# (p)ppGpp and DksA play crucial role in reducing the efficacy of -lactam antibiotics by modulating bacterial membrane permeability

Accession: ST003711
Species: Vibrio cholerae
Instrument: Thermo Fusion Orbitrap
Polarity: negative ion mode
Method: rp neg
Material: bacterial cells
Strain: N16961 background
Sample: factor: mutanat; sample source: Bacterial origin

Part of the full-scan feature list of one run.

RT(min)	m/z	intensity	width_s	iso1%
9.89	358.975	2.3e4	11	-
9.89	562.995	2.3e4	57	-
9.89	751.020	2.1e4	30	-
9.89	558.983	2.1e4	39	-
9.89	639.027	2.0e4	41	-
9.89	667.001	2.0e4	37	-
9.89	627.008	1.9e4	43	-
9.89	583.019	1.9e4	34	-
9.89	614.990	1.9e4	27	-
9.89	625.011	1.8e4	48	-
9.89	661.011	1.8e4	41	-
9.89	593.005	1.7e4	45	-
9.89	448.985	1.7e4	18	-
9.89	675.027	1.6e4	32	-
9.89	523.304	1.5e4	7	-
9.89	627.028	1.5e4	64	-
9.89	496.985	1.5e4	25	-
9.89	715.002	1.4e4	16	-
9.89	745.029	1.4e4	27	-
9.89	452.978	1.4e4	25	-
9.89	765.035	1.3e4	25	-
9.89	679.001	1.3e4	30	-
9.89	610.995	1.2e4	36	-
9.89	228.991	1.2e4	82	-
9.89	751.488	1.2e4	23	-
9.92	551.013	2.6e4	36	-
9.92	543.007	2.6e4	43	-
9.92	560.998	2.2e4	45	-
9.92	607.020	2.0e4	41	-
9.92	516.993	1.8e4	86	-
9.92	603.025	1.5e4	32	-
9.92	655.020	1.2e4	11	-
9.92	546.982	1.2e4	25	-
9.95	492.991	2.4e4	39	-
9.95	528.991	2.3e4	34	-
9.95	589.010	2.1e4	46	-
9.98	569.004	3.0e4	36	-
9.98	472.984	2.7e4	36	-
9.98	548.999	2.4e4	75	-
9.98	536.998	2.2e4	43	-
9.98	601.010	2.2e4	32	-
9.98	563.015	2.2e4	77	-
9.98	559.001	2.1e4	41	-
9.98	799.454	2.0e4	100	-
9.98	699.007	1.8e4	36	-
9.98	591.008	1.8e4	41	-
9.98	623.014	1.5e4	37	-
9.98	663.008	1.5e4	39	-
9.98	703.512	1.4e4	25	-
9.98	646.996	1.4e4	34	-
9.98	554.988	1.3e4	30	-
9.98	534.982	1.2e4	16	-
9.98	649.030	1.2e4	16	-
10.01	855.462	2.7e4	45	57
10.01	581.005	2.2e4	52	-
10.01	773.471	1.8e4	48	-
10.01	582.983	1.7e4	32	-
10.01	639.007	1.4e4	37	-
10.01	566.988	1.4e4	30	-
10.01	671.033	1.3e4	16	-
10.01	651.007	1.1e4	30	-
10.01	671.015	9.8e3	14	-
10.04	524.998	2.3e4	55	-
10.04	277.145	2.2e4	7	-
10.04	657.017	1.7e4	37	-
10.04	607.001	1.7e4	32	-
10.04	619.000	1.4e4	30	-
10.04	783.027	1.1e4	20	-
10.04	777.446	1.0e4	23	-
10.07	586.994	1.6e4	32	-
10.07	90.993	1.2e4	30	-
10.10	873.490	1.1e4	20	-
10.13	702.508	3.2e4	34	-
10.13	799.486	2.0e4	32	46
10.13	683.013	1.2e4	12	-
10.13	367.231	1.2e4	27	-
10.13	284.997	1.2e4	43	-
10.13	675.007	1.2e4	28	-
10.13	711.007	1.1e4	30	-
10.13	302.987	8.9e3	39	-
10.13	490.976	8.6e3	11	-
10.13	510.982	8.0e3	12	-
10.13	337.009	7.6e3	96	-
10.16	772.467	2.9e4	36	-
10.16	918.470	1.8e4	23	-
10.16	522.982	1.4e4	27	-
10.16	815.507	1.2e4	20	-
10.16	619.435	1.1e4	36	-
10.16	218.989	1.1e4	21	-
10.16	131.035	8.5e3	103	-
10.19	777.504	2.6e4	44	59
10.19	685.482	1.5e4	107	-
10.19	307.138	1.3e4	18	-
10.19	141.056	1.1e4	41	-
10.19	306.998	9.2e3	43	-
10.19	658.995	9.1e3	18	-
10.22	632.430	3.7e4	23	35
10.22	377.273	2.1e4	60	-
10.22	251.093	1.2e4	44	-
10.22	707.014	1.0e4	11	-
10.22	103.040	8.8e3	27	-
10.25	249.153	2.6e4	7	-
10.25	772.514	1.1e4	28	-
10.25	451.039	1.1e4	23	-
10.25	420.992	8.9e3	28	-
10.28	285.207	1.5e4	7	-
10.28	182.989	8.2e3	103	-
10.33	980.664	2.9e4	7	-
10.33	323.107	2.0e4	7	-
10.36	269.212	2.5e4	12	-
10.39	299.259	3.4e4	7	-
10.39	298.522	1.5e4	9	-
10.39	351.291	9.6e3	9	-
10.39	186.999	6.7e3	7	-
10.42	433.128	3.8e4	12	-
10.42	355.112	1.7e4	9	-
10.42	321.153	1.2e4	28	-
10.42	501.115	9.6e3	7	-
10.45	382.131	2.8e4	12	-
10.45	297.201	1.8e4	7	-
10.45	295.794	1.4e4	9	-
10.45	986.652	7.0e3	11	-
10.48	297.216	2.0e4	11	-
10.48	297.095	8.4e3	11	-
10.48	343.000	7.1e3	20	-
10.48	301.012	6.4e3	20	-
10.51	676.493	1.4e4	25	-
10.51	267.197	1.3e4	9	-
10.51	484.276	1.0e4	21	-
10.51	397.010	7.2e3	27	-
10.51	411.007	6.4e3	14	-
10.51	579.027	5.4e3	14	-
10.54	313.238	2.2e4	7	-
10.54	91.014	9.7e3	42	-
10.54	218.989	9.3e3	25	-
10.54	327.164	7.8e3	9	-
10.54	329.004	7.7e3	23	-
10.54	595.022	7.2e3	44	-
10.54	432.992	6.5e3	21	-
10.54	285.017	6.5e3	43	-
10.54	310.931	6.4e3	11	-
10.54	395.263	6.4e3	28	-
10.54	267.007	6.2e3	14	-
10.54	597.018	6.0e3	14	-
10.54	399.026	5.2e3	14	-
10.57	511.304	3.5e4	12	30
10.57	678.472	3.1e4	14	42
10.57	671.466	2.3e4	30	31
10.57	295.228	1.4e4	16	-
10.57	499.020	7.8e3	12	-
10.57	516.993	7.5e3	14	-
10.57	758.487	7.4e3	32	-
10.57	137.024	7.4e3	92	-
10.57	164.927	6.6e3	11	-
10.57	208.984	6.6e3	20	-
10.57	464.998	6.4e3	30	-
10.57	778.600	6.3e3	12	-
10.57	579.008	6.3e3	9	-
10.57	777.446	5.8e3	12	-
10.57	396.991	5.6e3	18	-
10.57	392.998	5.5e3	9	-
10.57	529.011	5.5e3	30	-
10.57	178.994	5.3e3	39	-
10.57	466.996	5.1e3	14	-
10.60	702.472	3.0e4	11	54
10.60	784.511	1.9e4	14	-
10.60	744.556	1.2e4	39	-
10.60	735.482	9.7e3	42	-
10.60	501.036	9.3e3	18	-
10.60	146.961	7.9e3	35	-
10.60	186.999	7.6e3	12	-
10.60	615.008	7.4e3	39	-
10.60	173.003	6.9e3	20	-
10.60	429.017	6.6e3	18	-
10.60	159.066	6.4e3	44	-
10.60	545.024	6.1e3	25	-
10.60	387.115	6.1e3	20	-
10.60	371.015	5.6e3	23	-
10.60	401.042	5.5e3	11	-
10.60	483.045	5.4e3	14	-
10.60	235.000	5.3e3	20	-
10.63	442.167	2.9e4	7	-
10.63	751.488	9.6e3	34	-
10.63	369.036	9.6e3	32	-
10.63	171.066	9.0e3	85	-
10.63	415.001	8.2e3	92	-
10.63	354.983	7.8e3	89	-
10.63	388.986	6.7e3	69	-
10.63	416.998	6.7e3	7	-
10.63	148.919	6.1e3	35	-
10.63	481.029	5.8e3	28	-
10.63	447.027	5.6e3	14	-
10.63	463.022	5.4e3	16	-
10.63	344.997	5.4e3	11	-
10.66	691.501	2.0e4	30	-
10.66	389.005	7.0e3	20	-
10.66	248.922	6.2e3	32	-
10.66	730.503	6.2e3	12	-
10.69	762.439	3.5e4	11	-
10.69	494.334	8.8e3	9	-
10.72	312.630	3.6e4	9	-
10.72	90.996	2.9e4	5	-
10.72	309.718	2.8e4	9	-
10.75	477.343	3.4e4	11	-
10.75	369.127	2.0e4	12	-
10.75	312.635	1.8e4	16	-
10.75	309.713	1.7e4	16	-
10.75	441.127	1.4e4	11	-
10.78	183.012	2.6e4	14	-
10.78	645.327	2.2e4	9	-
10.78	396.146	1.7e4	18	-
10.78	77.917	1.5e4	11	-
10.78	623.345	1.1e4	9	-
10.78	425.149	7.4e3	11	-
10.78	371.124	7.3e3	11	-
10.78	431.558	6.8e3	9	-
10.84	299.260	2.3e4	11	-
10.84	974.654	2.2e4	12	69
10.84	998.654	1.7e4	9	53
10.84	389.210	9.6e3	44	-
10.84	321.210	8.6e3	18	-
10.84	648.461	5.2e3	14	-
10.87	822.453	8.2e3	11	-
10.87	335.169	6.7e3	20	-
10.87	418.996	6.6e3	41	-
10.87	269.002	6.5e3	55	-
10.87	242.986	5.8e3	18	-
10.87	361.010	5.2e3	12	-
10.90	407.221	2.8e4	18	-
10.90	218.988	1.1e4	21	-
10.90	327.164	1.0e4	14	-
10.90	449.006	7.3e3	28	-
10.90	290.988	6.3e3	32	-
10.90	747.455	6.2e3	25	-
10.90	339.008	5.8e3	23	-
10.90	800.457	5.2e3	18	-
10.90	236.979	5.1e3	12	-
10.93	336.993	1.2e4	119	-
10.93	700.492	1.2e4	28	-
10.93	303.007	1.1e4	98	-
10.93	501.036	9.4e3	55	-
10.93	749.473	8.3e3	11	-
10.93	502.995	8.2e3	25	-
10.93	432.992	7.5e3	11	-
10.93	581.005	6.8e3	21	-
10.93	495.028	6.6e3	30	-
10.93	260.997	6.0e3	16	-
10.93	231.006	5.8e3	28	-
10.93	597.018	5.8e3	14	-
10.93	645.018	5.7e3	16	-
10.93	416.999	5.5e3	9	-
10.93	527.014	5.4e3	12	-
10.93	659.467	4.8e3	14	-
10.96	725.473	1.8e4	14	37
10.96	91.014	1.2e4	12	-
10.96	517.011	8.2e3	18	-
10.96	437.283	7.0e3	23	-
10.96	533.005	7.0e3	14	-
10.96	598.517	6.5e3	14	107
10.96	581.023	6.5e3	19	-
10.96	607.021	6.2e3	18	-
10.96	482.989	6.2e3	25	-
10.96	533.042	5.7e3	14	-
10.96	299.016	5.5e3	23	-
10.96	563.015	5.4e3	11	-
10.96	195.005	5.2e3	19	-
10.96	387.114	5.1e3	19	-
10.96	518.989	5.1e3	19	-
10.96	565.048	5.1e3	28	-
10.96	443.014	4.9e3	9	-
10.96	563.033	4.7e3	20	-
10.96	561.018	4.7e3	14	-
10.96	583.002	4.5e3	16	-
10.96	631.020	4.3e3	11	-
10.98	386.990	1.0e4	57	-
10.98	142.992	8.0e3	89	-
10.98	579.027	6.1e3	34	-
10.98	146.987	6.0e3	39	-
10.98	144.066	5.6e3	16	-
10.98	194.924	4.9e3	11	-
10.98	493.011	4.8e3	9	-
10.98	615.045	4.4e3	12	-
11.01	798.452	1.3e4	23	-
11.01	112.999	7.4e3	37	-
11.01	762.402	6.6e3	12	-
11.01	399.026	5.5e3	12	-
11.01	613.030	5.3e3	12	-
11.01	497.005	5.0e3	18	-
11.01	349.013	5.0e3	16	-
11.04	321.221	2.2e4	7	-
11.04	369.301	1.1e4	18	-
11.04	329.004	6.1e3	18	-
11.04	511.002	5.6e3	23	-
11.04	479.014	4.5e3	18	-
11.07	361.167	1.9e4	9	-
11.07	529.305	1.9e4	7	-
11.07	265.011	5.6e3	27	-
11.07	234.984	4.7e3	19	-
11.10	683.493	3.3e4	7	-
11.10	325.123	8.3e3	12	-
11.10	157.050	6.1e3	50	-
11.10	800.456	5.6e3	14	-
11.13	136.892	1.4e4	18	-
11.13	81.421	1.1e4	11	-
11.13	324.841	7.0e3	7	-
11.13	133.014	6.3e3	11	-
11.13	224.999	6.0e3	11	-
11.13	306.983	5.3e3	21	-
11.16	988.669	2.1e4	16	60
11.16	325.129	1.9e4	18	-
11.16	183.012	1.3e4	16	-
11.16	165.019	1.3e4	101	-
11.16	986.653	1.1e4	14	-
11.16	341.179	1.0e4	18	-
11.16	522.322	7.7e3	7	-
11.16	348.993	7.1e3	55	-
11.16	410.236	5.8e3	12	-
11.16	141.017	4.8e3	26	-
11.19	325.259	3.3e4	9	-
11.19	323.629	2.3e4	11	-
11.19	326.751	2.3e4	14	-
11.19	325.117	2.1e4	9	-
11.19	383.143	1.2e4	18	-
11.19	117.055	7.4e3	60	-
11.19	92.996	6.6e3	34	-
11.19	331.002	6.6e3	41	-
11.19	673.358	6.5e3	11	-
11.19	529.146	6.0e3	7	-
11.22	461.159	2.9e4	14	23
11.22	325.255	2.5e4	18	-
11.22	326.745	1.4e4	11	-
11.22	153.868	7.0e3	7	-
11.22	666.060	6.9e3	12	-
11.22	439.165	6.6e3	11	-
11.25	410.162	1.7e4	16	-
11.25	337.276	1.1e4	9	-
11.25	689.440	8.5e3	20	-
11.25	365.024	5.3e3	34	-
11.25	92.008	5.0e3	23	-
11.28	190.994	1.2e4	94	-
11.28	207.103	8.2e3	35	-
11.28	333.018	8.0e3	67	-
11.28	499.020	7.9e3	37	-
11.28	257.005	7.0e3	66	-
11.28	316.987	6.9e3	25	-
11.28	463.002	6.8e3	37	-
11.28	287.013	6.7e3	48	-
11.28	143.071	5.6e3	34	-
11.31	758.496	2.8e4	20	51
11.31	435.211	1.3e4	9	-
11.31	255.026	1.3e4	89	-
11.31	218.989	1.3e4	28	-
11.31	796.512	1.2e4	19	-
11.31	361.010	6.6e3	32	-
11.31	220.984	5.9e3	35	-
11.31	375.006	4.8e3	12	-
11.34	749.525	3.1e4	44	-
11.34	173.926	2.3e4	25	-
11.34	187.942	2.0e4	46	-
11.34	191.014	1.4e4	119	-
11.34	810.527	1.3e4	30	47
11.34	250.995	1.3e4	73	-
11.34	139.076	1.3e4	52	-
11.34	224.996	9.7e3	71	-
11.34	465.018	9.4e3	36	-
11.34	419.032	9.2e3	60	-
11.34	717.516	8.7e3	12	-
11.34	344.979	8.0e3	76	-
11.34	183.007	7.4e3	29	-
11.34	314.988	7.3e3	35	-
11.34	356.999	7.2e3	11	-
11.34	749.473	7.1e3	16	-
11.34	343.000	7.1e3	51	-
11.34	493.011	7.1e3	25	-
11.34	205.029	6.8e3	74	-
11.34	615.008	6.6e3	21	-
11.34	445.011	6.5e3	16	-
11.34	703.437	5.7e3	11	-
11.34	439.002	5.4e3	21	-
11.34	400.985	5.0e3	18	-
11.37	643.435	2.4e4	32	41
11.37	305.023	1.8e4	64	-
11.37	223.020	1.7e4	117	-
11.37	268.986	1.2e4	50	-
11.37	760.522	1.1e4	44	-
11.37	289.008	1.0e4	60	-
11.37	505.333	9.7e3	18	-
11.37	383.015	9.6e3	96	-
11.37	417.017	9.5e3	101	-
11.37	389.005	8.8e3	55	-
11.37	447.008	8.2e3	50	-
11.37	253.011	7.9e3	92	-
11.37	431.016	7.4e3	11	-
11.37	301.012	7.1e3	64	-
11.37	260.997	7.0e3	23	-
11.37	429.017	7.0e3	27	-
11.37	529.011	6.9e3	12	-
11.37	274.996	6.7e3	59	-
11.37	267.006	6.2e3	62	-
11.37	242.986	6.0e3	21	-
